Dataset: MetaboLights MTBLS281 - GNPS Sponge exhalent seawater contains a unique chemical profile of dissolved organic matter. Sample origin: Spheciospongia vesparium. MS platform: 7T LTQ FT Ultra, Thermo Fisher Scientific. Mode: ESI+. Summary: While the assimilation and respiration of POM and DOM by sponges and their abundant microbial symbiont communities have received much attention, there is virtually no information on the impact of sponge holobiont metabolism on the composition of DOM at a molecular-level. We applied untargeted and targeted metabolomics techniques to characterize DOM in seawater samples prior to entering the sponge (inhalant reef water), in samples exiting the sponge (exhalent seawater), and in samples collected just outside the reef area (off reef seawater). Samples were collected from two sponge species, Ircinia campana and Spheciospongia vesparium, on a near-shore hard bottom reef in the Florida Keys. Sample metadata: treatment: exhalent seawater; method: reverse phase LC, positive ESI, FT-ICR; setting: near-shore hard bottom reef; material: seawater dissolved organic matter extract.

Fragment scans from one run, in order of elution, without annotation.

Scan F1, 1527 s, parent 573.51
555.098  100, 573.515  60, 527.157  52, 269.087  32, 530.321  30, 377.207  29, 325.246  22, 164.997  19, 372.184  19, 237.094  17

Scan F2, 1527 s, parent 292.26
219.100  100, 274.124  22, 275.126  10, 264.088  9, 232.026  7, 246.101  5, 247.135  5, 251.091  4, 248.961  4, 233.166  4

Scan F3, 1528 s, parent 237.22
219.166  100, 163.149  12, 135.069  9, 108.964  6, 195.212  6, 123.110  5, 149.119  5, 137.119  5, 125.112  4, 179.008  4

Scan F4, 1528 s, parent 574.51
556.237  100, 557.288  73, 531.363  48, 529.199  22, 533.243  22, 313.212  20, 491.977  20, 513.267  20, 539.297  18, 417.285  17

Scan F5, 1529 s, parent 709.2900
691.410  100, 665.387  80, 664.818  55, 409.324  53, 641.062  47, 347.275  45, 491.123  42, 580.451  40, 455.195  39, 493.221  36

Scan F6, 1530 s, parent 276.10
258.097  100, 232.069  24, 248.231  23, 258.970  16, 178.231  13, 230.115  13, 233.241  11, 257.275  11, 231.124  11, 216.105  10

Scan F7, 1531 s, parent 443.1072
425.070  100, 424.271  46, 315.186  19, 399.302  18, 426.290  17, 401.309  11, 339.287  10, 413.246  10, 369.978  10, 375.206  10

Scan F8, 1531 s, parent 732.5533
688.032  100, 714.280  67, 476.256  42, 462.340  40, 484.890  33, 437.146  32, 514.049  32, 380.401  31, 374.282  30, 705.137  28

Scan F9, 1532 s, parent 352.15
334.052  100, 335.080  36, 333.206  35, 311.171  22, 307.278  21, 323.098  15, 324.120  15, 255.248  13, 288.020  12, 308.237  11

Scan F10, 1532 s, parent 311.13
142.836  100, 293.156  32, 294.085  8, 267.158  6, 269.220  6, 255.179  5, 267.994  4, 265.211  4, 167.088  4, 275.120  4

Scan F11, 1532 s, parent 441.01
423.181  100, 422.236  71, 397.180  31, 424.132  27, 396.149  23, 405.092  23, 409.094  18, 373.201  18, 383.211  17, 241.178  16

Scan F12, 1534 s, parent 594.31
576.759  100, 575.344  27, 576.058  20, 550.387  17, 457.982  16, 548.306  15, 537.232  14, 536.387  14, 551.203  13, 432.144  13
